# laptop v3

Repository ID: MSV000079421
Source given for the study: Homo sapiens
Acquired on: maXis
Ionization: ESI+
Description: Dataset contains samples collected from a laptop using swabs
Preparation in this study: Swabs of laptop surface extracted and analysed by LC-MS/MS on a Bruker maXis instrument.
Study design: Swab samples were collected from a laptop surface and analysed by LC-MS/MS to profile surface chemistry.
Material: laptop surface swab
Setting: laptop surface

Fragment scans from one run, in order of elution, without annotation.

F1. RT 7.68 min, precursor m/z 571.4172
69.897[9%] 291.191[9%] 297.245[9%] 317.173[41%] 333.246[8%] 377.303[9%] 399.247[9%] 531.419[9%] 569.413[12%] 571.419[100%]

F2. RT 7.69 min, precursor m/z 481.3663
154.065[12%] 172.074[13%] 182.191[13%] 316.793[12%] 381.315[12%] 415.278[15%] 478.103[12%] 478.318[16%] 479.347[21%] 481.365[100%]

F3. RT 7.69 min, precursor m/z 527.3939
105.069[7%] 125.097[5%] 227.127[9%] 289.832[6%] 335.093[5%] 345.240[6%] 371.221[6%] 524.349[8%] 524.861[6%] 527.394[100%]

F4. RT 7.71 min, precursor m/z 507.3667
129.065[7%] 181.050[7%] 187.174[6%] 195.100[12%] 203.000[7%] 311.287[7%] 505.340[11%] 505.387[13%] 505.424[12%] 507.370[100%]

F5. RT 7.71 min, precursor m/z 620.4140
179.077[6%] 361.240[7%] 363.248[16%] 364.253[6%] 450.328[9%] 549.380[6%] 584.909[6%] 617.435[31%] 618.440[17%] 620.413[100%]

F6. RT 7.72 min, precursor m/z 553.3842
211.095[3%] 267.122[2%] 295.722[1%] 354.914[1%] 415.277[2%] 430.861[1%] 550.384[5%] 550.851[2%] 551.393[36%] 553.384[100%]

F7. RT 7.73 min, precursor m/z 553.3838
211.096[1%] 267.117[1%] 275.167[1%] 299.150[1%] 341.314[1%] 415.271[1%] 415.303[1%] 550.380[2%] 551.391[32%] 553.382[100%]

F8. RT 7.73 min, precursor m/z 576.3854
317.172[3%] 319.143[2%] 319.183[4%] 319.223[3%] 367.329[2%] 431.336[2%] 507.376[3%] 573.410[11%] 574.416[6%] 576.385[100%]

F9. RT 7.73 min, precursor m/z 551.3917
125.057[5%] 137.130[6%] 181.103[6%] 211.093[13%] 267.124[7%] 283.033[6%] 284.782[6%] 341.297[6%] 549.374[26%] 551.392[100%]

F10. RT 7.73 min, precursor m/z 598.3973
193.102[5%] 316.131[5%] 317.167[5%] 343.212[5%] 413.282[5%] 426.438[5%] 554.361[4%] 596.395[5%] 596.427[7%] 598.397[100%]

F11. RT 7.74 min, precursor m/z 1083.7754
201.125[1%] 256.084[1%] 401.949[1%] 427.244[1%] 551.380[1%] 576.403[2%] 1026.652[1%] 1079.661[1%] 1081.597[2%] 1083.774[100%]

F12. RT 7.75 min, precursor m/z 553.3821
169.047[1%] 341.303[1%] 550.378[1%] 551.391[5%] 553.382[100%]

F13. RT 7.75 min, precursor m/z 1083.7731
147.074[1%] 455.236[1%] 534.379[1%] 679.464[1%] 848.510[1%] 1079.666[1%] 1079.682[1%] 1081.568[1%] 1081.754[1%] 1083.775[100%]

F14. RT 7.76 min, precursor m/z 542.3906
173.149[100%] 231.189[75%] 303.163[69%] 317.168[92%] 349.267[62%] 369.268[81%] 429.282[77%] 487.337[87%] 539.370[57%] 539.411[81%]

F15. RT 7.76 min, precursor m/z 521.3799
103.925[13%] 159.110[14%] 184.884[14%] 209.109[17%] 237.114[18%] 239.127[16%] 340.182[15%] 509.090[15%] 519.363[71%] 521.386[100%]

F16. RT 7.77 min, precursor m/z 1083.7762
261.135[1%] 422.228[1%] 547.360[1%] 571.406[1%] 589.383[1%] 608.873[1%] 655.472[1%] 1080.735[1%] 1081.760[1%] 1083.775[100%]

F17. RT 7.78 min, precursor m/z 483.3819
97.065[8%] 112.049[9%] 135.116[8%] 137.064[9%] 206.862[8%] 231.098[9%] 396.787[8%] 441.333[12%] 481.357[14%] 483.380[100%]

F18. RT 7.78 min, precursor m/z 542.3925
173.152[81%] 231.193[48%] 259.128[43%] 369.260[41%] 372.256[40%] 510.842[69%] 539.364[40%] 539.403[77%] 540.360[57%] 542.399[100%]

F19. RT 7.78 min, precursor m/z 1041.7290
226.949[10%] 237.148[6%] 241.097[8%] 319.147[7%] 362.928[7%] 531.373[7%] 575.404[7%] 578.422[6%] 1039.720[7%] 1041.729[100%]

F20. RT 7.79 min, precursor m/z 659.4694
171.066[8%] 317.798[7%] 401.223[15%] 403.240[12%] 405.263[8%] 407.241[9%] 463.340[9%] 656.466[14%] 657.465[20%] 659.468[100%]

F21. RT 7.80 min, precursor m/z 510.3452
217.127[2%] 226.205[2%] 297.220[3%] 306.128[2%] 467.348[2%] 468.359[2%] 484.372[2%] 507.367[7%] 508.364[3%] 510.346[100%]

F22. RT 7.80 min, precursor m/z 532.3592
251.124[6%] 275.170[3%] 465.359[8%] 465.422[4%] 495.302[4%] 529.397[5%] 529.433[4%] 530.386[8%] 530.449[3%] 532.358[100%]

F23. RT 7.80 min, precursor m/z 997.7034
303.157[5%] 399.227[4%] 447.280[4%] 531.387[4%] 533.384[4%] 539.406[4%] 573.399[4%] 605.433[4%] 993.690[4%] 997.703[100%]

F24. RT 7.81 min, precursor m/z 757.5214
365.136[100%] 366.137[26%] 367.144[7%] 431.301[5%] 501.290[5%] 503.291[6%] 753.505[5%] 754.535[11%] 755.532[11%] 757.520[100%]

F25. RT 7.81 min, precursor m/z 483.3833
124.054[11%] 206.136[11%] 237.182[10%] 278.197[11%] 301.138[10%] 330.175[10%] 413.267[19%] 458.133[10%] 481.368[16%] 483.378[100%]

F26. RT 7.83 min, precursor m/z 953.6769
226.957[4%] 233.116[15%] 401.215[4%] 472.301[3%] 483.381[4%] 489.355[19%] 490.358[9%] 491.359[4%] 951.652[3%] 953.675[100%]

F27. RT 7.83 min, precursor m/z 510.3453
129.985[8%] 173.101[6%] 313.189[7%] 339.222[8%] 401.486[6%] 429.295[9%] 467.348[23%] 507.375[17%] 508.361[9%] 510.345[100%]

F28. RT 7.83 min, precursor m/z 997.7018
275.127[11%] 467.335[12%] 467.377[13%] 517.383[15%] 533.379[22%] 551.374[10%] 659.437[11%] 993.704[11%] 995.721[13%] 997.700[100%]

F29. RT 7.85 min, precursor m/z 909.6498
453.275[2%] 564.426[2%] 572.410[3%] 573.354[2%] 599.433[2%] 613.404[2%] 906.601[2%] 907.632[3%] 907.709[2%] 909.648[100%]

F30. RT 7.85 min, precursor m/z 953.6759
233.115[23%] 355.268[6%] 381.283[6%] 477.356[14%] 489.357[15%] 490.359[8%] 491.369[7%] 497.362[7%] 950.703[7%] 953.675[100%]

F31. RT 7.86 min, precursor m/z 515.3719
114.151[8%] 229.883[8%] 233.115[100%] 234.115[7%] 235.130[14%] 481.353[9%] 513.339[7%] 513.396[20%] 513.692[7%] 515.369[32%]

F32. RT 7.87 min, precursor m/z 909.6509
325.161[3%] 431.183[3%] 499.344[4%] 517.374[4%] 613.390[6%] 616.438[3%] 716.487[4%] 905.704[4%] 907.595[5%] 909.652[100%]

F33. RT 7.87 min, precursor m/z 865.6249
149.127[2%] 369.059[1%] 435.230[2%] 477.360[2%] 861.549[2%] 861.598[2%] 862.587[2%] 862.607[2%] 863.595[2%] 865.623[100%]

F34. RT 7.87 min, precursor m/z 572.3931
202.123[54%] 248.128[49%] 317.166[100%] 318.172[54%] 320.193[48%] 400.239[44%] 460.267[97%] 512.362[60%] 569.435[63%] 570.421[47%]

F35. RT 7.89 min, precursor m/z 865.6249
203.164[2%] 226.950[2%] 270.193[2%] 399.218[2%] 569.344[2%] 861.607[2%] 862.577[2%] 862.622[3%] 863.631[2%] 865.622[100%]

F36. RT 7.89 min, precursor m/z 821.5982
465.398[2%] 483.380[2%] 541.386[2%] 710.131[2%] 757.528[2%] 808.519[2%] 817.531[2%] 819.574[4%] 819.641[2%] 821.598[100%]

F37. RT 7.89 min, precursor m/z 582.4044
233.114[3%] 303.165[3%] 343.226[2%] 515.372[3%] 579.375[2%] 579.428[5%] 580.379[3%] 580.428[2%] 580.448[3%] 582.403[100%]

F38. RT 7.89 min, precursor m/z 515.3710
114.145[11%] 198.187[12%] 233.115[81%] 234.114[21%] 250.160[11%] 261.145[100%] 262.151[14%] 513.357[15%] 513.408[13%] 515.375[32%]

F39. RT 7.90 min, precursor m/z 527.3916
137.060[5%] 217.105[4%] 245.075[6%] 261.147[5%] 283.248[5%] 469.388[9%] 505.236[5%] 525.352[7%] 525.388[7%] 527.392[100%]

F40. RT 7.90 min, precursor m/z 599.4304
161.064[13%] 200.996[13%] 261.192[20%] 325.667[13%] 345.204[14%] 345.235[13%] 346.081[13%] 533.388[25%] 597.435[66%] 599.432[100%]

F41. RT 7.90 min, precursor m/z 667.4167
215.183[20%] 399.216[18%] 401.219[16%] 417.234[16%] 599.428[100%] 600.431[29%] 621.415[37%] 647.429[20%] 664.490[17%] 665.471[33%]

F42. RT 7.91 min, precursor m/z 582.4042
233.111[1%] 233.115[1%] 301.189[1%] 341.204[1%] 343.220[1%] 445.296[1%] 445.386[1%] 579.431[2%] 580.413[1%] 582.404[100%]

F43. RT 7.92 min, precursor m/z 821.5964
196.028[2%] 347.181[2%] 365.148[2%] 531.409[2%] 578.300[3%] 801.542[2%] 817.536[3%] 819.456[2%] 819.570[6%] 821.595[100%]

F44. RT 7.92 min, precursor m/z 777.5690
184.071[1%] 249.144[1%] 305.168[1%] 375.208[1%] 617.445[1%] 773.479[2%] 774.531[2%] 775.479[1%] 775.527[3%] 777.569[100%]

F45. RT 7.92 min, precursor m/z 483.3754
50.034[6%] 105.999[5%] 165.111[5%] 216.106[5%] 310.818[6%] 374.238[7%] 415.283[7%] 480.347[5%] 481.359[7%] 483.375[100%]

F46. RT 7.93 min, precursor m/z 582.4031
445.302[1%] 579.415[1%] 580.413[1%] 582.404[100%]

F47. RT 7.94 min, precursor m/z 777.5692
184.073[2%] 263.165[2%] 337.095[2%] 395.208[2%] 599.482[2%] 645.472[2%] 688.896[2%] 773.523[3%] 775.537[9%] 777.567[100%]

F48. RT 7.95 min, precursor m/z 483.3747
112.043[7%] 128.956[7%] 181.156[8%] 198.113[8%] 304.092[8%] 441.328[10%] 469.346[7%] 481.277[12%] 481.383[9%] 483.372[100%]

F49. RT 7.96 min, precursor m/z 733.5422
160.118[1%] 331.226[1%] 347.200[1%] 401.234[2%] 685.149[1%] 713.507[1%] 729.515[1%] 730.517[2%] 731.517[3%] 733.542[100%]

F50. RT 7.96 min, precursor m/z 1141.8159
226.953[2%] 461.167[1%] 647.429[2%] 759.474[1%] 787.495[1%] 884.578[1%] 1041.665[1%] 1138.744[1%] 1139.793[1%] 1141.815[100%]

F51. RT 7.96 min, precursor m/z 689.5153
223.093[1%] 349.194[1%] 361.232[2%] 361.279[1%] 362.236[1%] 419.254[1%] 461.299[2%] 686.491[2%] 687.493[5%] 689.515[100%]

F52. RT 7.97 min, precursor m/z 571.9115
173.155[85%] 185.134[59%] 231.195[53%] 315.152[65%] 317.178[50%] 371.239[56%] 515.379[49%] 569.419[100%] 570.396[52%] 570.407[82%]

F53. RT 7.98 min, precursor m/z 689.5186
267.118[1%] 361.237[1%] 403.206[1%] 431.199[1%] 487.382[1%] 648.456[1%] 685.498[1%] 686.486[1%] 687.503[4%] 689.518[100%]

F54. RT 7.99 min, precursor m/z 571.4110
115.113[51%] 119.086[31%] 173.152[43%] 214.164[36%] 317.171[29%] 319.192[28%] 457.335[34%] 505.353[31%] 569.415[63%] 571.417[100%]

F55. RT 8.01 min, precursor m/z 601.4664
187.172[2%] 249.142[3%] 345.205[10%] 346.211[4%] 359.218[3%] 445.337[2%] 534.376[2%] 598.397[2%] 599.435[6%] 601.465[100%]

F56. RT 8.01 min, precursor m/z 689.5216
123.119[6%] 353.223[5%] 361.236[11%] 362.240[6%] 419.231[5%] 432.263[7%] 686.496[6%] 687.485[16%] 687.501[11%] 689.518[100%]

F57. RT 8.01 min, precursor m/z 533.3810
77.074[6%] 211.207[7%] 221.135[6%] 241.153[6%] 275.161[6%] 277.145[12%] 289.185[7%] 355.334[7%] 531.399[9%] 533.385[100%]

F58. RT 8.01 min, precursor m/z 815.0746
471.337[5%] 786.550[9%] 811.523[6%] 811.544[7%] 811.616[7%] 812.532[6%] 812.567[7%] 813.039[11%] 813.566[20%] 815.075[100%]

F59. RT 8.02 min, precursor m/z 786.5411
407.214[8%] 447.310[6%] 545.400[7%] 721.503[10%] 782.901[7%] 783.558[12%] 784.521[10%] 784.568[10%] 784.624[8%] 786.540[100%]

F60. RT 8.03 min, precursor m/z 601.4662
343.192[2%] 345.205[5%] 346.205[1%] 391.198[1%] 423.373[1%] 429.288[1%] 465.374[1%] 498.060[1%] 599.451[3%] 601.466[100%]

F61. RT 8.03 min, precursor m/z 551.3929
172.790[5%] 239.123[7%] 295.152[7%] 313.273[15%] 396.854[6%] 509.306[5%] 548.395[8%] 548.438[7%] 549.403[11%] 551.392[100%]

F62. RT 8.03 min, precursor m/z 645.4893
135.119[4%] 272.088[3%] 347.229[4%] 361.235[3%] 391.250[4%] 406.258[3%] 450.327[3%] 642.915[3%] 643.466[23%] 645.486[100%]

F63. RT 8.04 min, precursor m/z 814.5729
376.943[2%] 573.376[3%] 799.046[3%] 810.591[4%] 811.525[4%] 811.738[3%] 812.541[3%] 812.579[5%] 813.064[3%] 814.571[100%]

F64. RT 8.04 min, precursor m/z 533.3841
59.054[3%] 95.052[3%] 128.070[3%] 197.971[3%] 275.129[4%] 449.290[5%] 465.373[4%] 517.855[3%] 531.396[10%] 533.381[100%]

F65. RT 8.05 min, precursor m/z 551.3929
168.066[10%] 191.797[10%] 239.121[23%] 240.127[11%] 263.947[8%] 295.151[14%] 296.147[15%] 313.272[11%] 549.403[10%] 551.395[100%]

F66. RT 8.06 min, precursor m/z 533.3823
123.119[8%] 175.849[7%] 235.128[7%] 275.131[8%] 449.291[10%] 463.743[7%] 465.363[10%] 467.369[8%] 531.399[18%] 533.381[100%]

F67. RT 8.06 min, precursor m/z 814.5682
214.159[3%] 249.145[3%] 445.232[3%] 517.337[3%] 746.539[3%] 811.466[3%] 811.540[4%] 811.591[5%] 812.571[4%] 814.570[100%]

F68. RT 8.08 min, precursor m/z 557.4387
158.963[6%] 249.115[8%] 279.153[10%] 299.167[7%] 303.152[7%] 333.199[6%] 417.331[6%] 555.346[7%] 555.419[15%] 557.440[100%]

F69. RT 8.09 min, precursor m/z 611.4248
121.110[1%] 267.150[2%] 545.418[1%] 608.446[4%] 608.730[2%] 608.769[4%] 609.090[6%] 609.427[7%] 609.742[1%] 611.425[100%]

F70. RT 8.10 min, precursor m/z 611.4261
267.156[1%] 333.164[1%] 497.371[1%] 498.361[1%] 608.430[1%] 608.752[1%] 609.091[2%] 609.420[4%] 609.460[2%] 611.427[100%]

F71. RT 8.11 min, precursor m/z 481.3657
109.068[11%] 207.097[13%] 267.152[12%] 278.171[10%] 292.693[12%] 398.286[14%] 441.294[19%] 474.792[11%] 479.351[19%] 481.365[100%]

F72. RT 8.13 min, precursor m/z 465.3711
150.053[6%] 154.139[6%] 170.879[6%] 214.980[7%] 268.267[7%] 286.120[6%] 327.784[5%] 419.304[6%] 463.363[8%] 465.373[100%]

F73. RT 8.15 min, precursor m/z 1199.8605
243.936[4%] 319.182[2%] 321.114[3%] 482.343[2%] 554.997[3%] 812.859[2%] 1135.800[3%] 1186.927[3%] 1197.851[3%] 1199.859[100%]

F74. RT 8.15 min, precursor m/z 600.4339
117.094[44%] 173.155[100%] 317.171[59%] 345.200[85%] 369.254[34%] 445.314[27%] 543.406[29%] 597.449[27%] 598.444[31%] 600.432[64%]

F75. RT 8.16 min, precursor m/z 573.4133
249.148[3%] 300.170[3%] 315.159[3%] 317.173[100%] 318.176[24%] 319.178[6%] 505.379[3%] 571.398[5%] 571.447[5%] 573.412[27%]

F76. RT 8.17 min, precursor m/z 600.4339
173.154[100%] 185.133[42%] 315.156[25%] 317.171[98%] 345.203[100%] 387.279[30%] 485.351[24%] 597.422[37%] 598.441[27%] 600.437[35%]

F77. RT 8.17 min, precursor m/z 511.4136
228.818[11%] 233.167[10%] 252.268[9%] 254.208[11%] 265.225[10%] 441.129[11%] 443.310[24%] 508.347[11%] 509.388[16%] 511.412[100%]

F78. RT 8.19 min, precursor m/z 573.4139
195.136[2%] 288.943[2%] 317.173[100%] 318.177[25%] 319.187[13%] 427.278[3%] 469.314[3%] 571.404[6%] 571.453[5%] 573.417[16%]

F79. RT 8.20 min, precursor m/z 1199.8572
226.957[10%] 273.208[5%] 537.396[5%] 544.216[5%] 575.440[5%] 583.338[5%] 1197.840[5%] 1197.859[5%] 1198.288[6%] 1199.862[100%]

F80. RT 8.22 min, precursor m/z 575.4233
139.118[3%] 317.173[100%] 318.176[17%] 319.186[6%] 335.184[2%] 573.411[22%] 575.422[6%]

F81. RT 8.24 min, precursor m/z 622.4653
95.087[11%] 216.926[13%] 242.954[12%] 335.182[13%] 336.192[9%] 619.452[25%] 619.499[17%] 620.454[12%] 620.510[12%] 622.465[100%]

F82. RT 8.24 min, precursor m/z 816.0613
275.160[10%] 304.968[9%] 365.134[11%] 469.361[8%] 538.402[9%] 557.315[10%] 812.566[15%] 813.561[35%] 814.187[10%] 816.065[100%]

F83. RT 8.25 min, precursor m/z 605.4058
129.989[22%] 226.950[30%] 261.108[25%] 319.190[19%] 433.265[25%] 535.380[19%] 537.394[81%] 538.394[29%] 602.447[36%] 603.440[100%]

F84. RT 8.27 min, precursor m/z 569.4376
120.081[9%] 204.068[11%] 226.949[10%] 313.206[8%] 314.215[9%] 315.156[13%] 317.172[98%] 343.223[11%] 567.415[12%] 569.437[100%]

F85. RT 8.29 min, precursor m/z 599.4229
138.923[7%] 317.171[100%] 318.173[25%] 319.178[9%] 343.216[10%] 345.203[8%] 596.386[7%] 596.909[7%] 597.438[10%] 599.422[23%]

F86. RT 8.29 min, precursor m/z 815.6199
403.245[7%] 493.228[6%] 559.316[6%] 561.382[7%] 603.425[6%] 812.550[6%] 813.564[19%] 813.618[9%] 813.878[6%] 815.610[100%]

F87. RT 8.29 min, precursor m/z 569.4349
76.998[9%] 183.093[10%] 226.959[16%] 317.170[29%] 329.222[17%] 399.106[10%] 487.324[10%] 567.406[11%] 567.437[30%] 569.437[100%]

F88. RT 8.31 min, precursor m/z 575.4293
301.177[12%] 317.173[32%] 319.187[100%] 320.188[27%] 459.342[12%] 550.714[12%] 552.030[14%] 573.415[23%] 573.501[14%] 575.423[92%]

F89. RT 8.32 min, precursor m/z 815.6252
365.136[64%] 380.246[62%] 529.359[64%] 533.271[76%] 537.407[78%] 561.413[78%] 659.450[71%] 759.463[76%] 812.556[100%] 813.566[100%]

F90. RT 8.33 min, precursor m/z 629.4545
115.110[35%] 173.152[46%] 185.134[29%] 345.204[36%] 347.221[28%] 375.223[39%] 429.275[30%] 553.376[30%] 627.467[96%] 629.462[100%]

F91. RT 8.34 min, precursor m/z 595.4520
85.942[13%] 137.099[15%] 255.160[15%] 313.160[23%] 313.198[18%] 317.166[15%] 317.211[20%] 523.885[14%] 593.418[61%] 595.452[100%]

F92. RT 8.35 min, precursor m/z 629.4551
88.932[29%] 117.093[38%] 173.153[26%] 185.137[44%] 226.948[26%] 345.200[29%] 429.278[32%] 511.382[27%] 561.471[26%] 627.481[100%]

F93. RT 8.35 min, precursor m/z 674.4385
158.963[7%] 265.959[6%] 417.225[6%] 640.444[100%] 640.944[63%] 641.445[23%] 641.945[7%] 642.445[6%] 671.501[19%] 672.502[16%]

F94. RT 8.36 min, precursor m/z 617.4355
205.035[17%] 205.081[21%] 249.150[18%] 333.167[64%] 359.218[20%] 361.196[19%] 361.236[17%] 412.322[17%] 615.436[31%] 617.437[100%]

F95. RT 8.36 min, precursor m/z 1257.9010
173.030[7%] 226.951[11%] 265.956[9%] 430.917[10%] 459.896[8%] 473.228[7%] 537.407[14%] 544.386[7%] 1006.288[9%] 1257.900[100%]

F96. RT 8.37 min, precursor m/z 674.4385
345.234[6%] 391.237[5%] 417.228[7%] 640.445[93%] 640.946[100%] 641.447[33%] 641.947[16%] 671.500[20%] 672.506[12%] 672.575[5%]

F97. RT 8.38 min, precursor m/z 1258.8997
226.954[17%] 368.895[11%] 498.895[10%] 508.940[10%] 617.099[10%] 662.460[10%] 679.235[13%] 770.873[10%] 927.597[11%] 1258.900[100%]

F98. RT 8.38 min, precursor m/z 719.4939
397.277[19%] 398.282[20%] 578.448[18%] 640.450[34%] 715.525[24%] 716.493[35%] 716.532[34%] 717.498[76%] 717.512[69%] 719.495[100%]

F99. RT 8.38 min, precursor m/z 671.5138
226.951[7%] 265.964[11%] 317.169[6%] 361.231[5%] 387.235[5%] 417.228[14%] 640.446[100%] 640.949[61%] 641.449[20%] 669.486[13%]

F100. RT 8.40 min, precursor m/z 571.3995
237.998[36%] 265.950[34%] 317.170[100%] 319.193[74%] 415.316[71%] 506.367[39%] 568.387[39%] 568.885[52%] 568.952[35%] 569.431[99%]
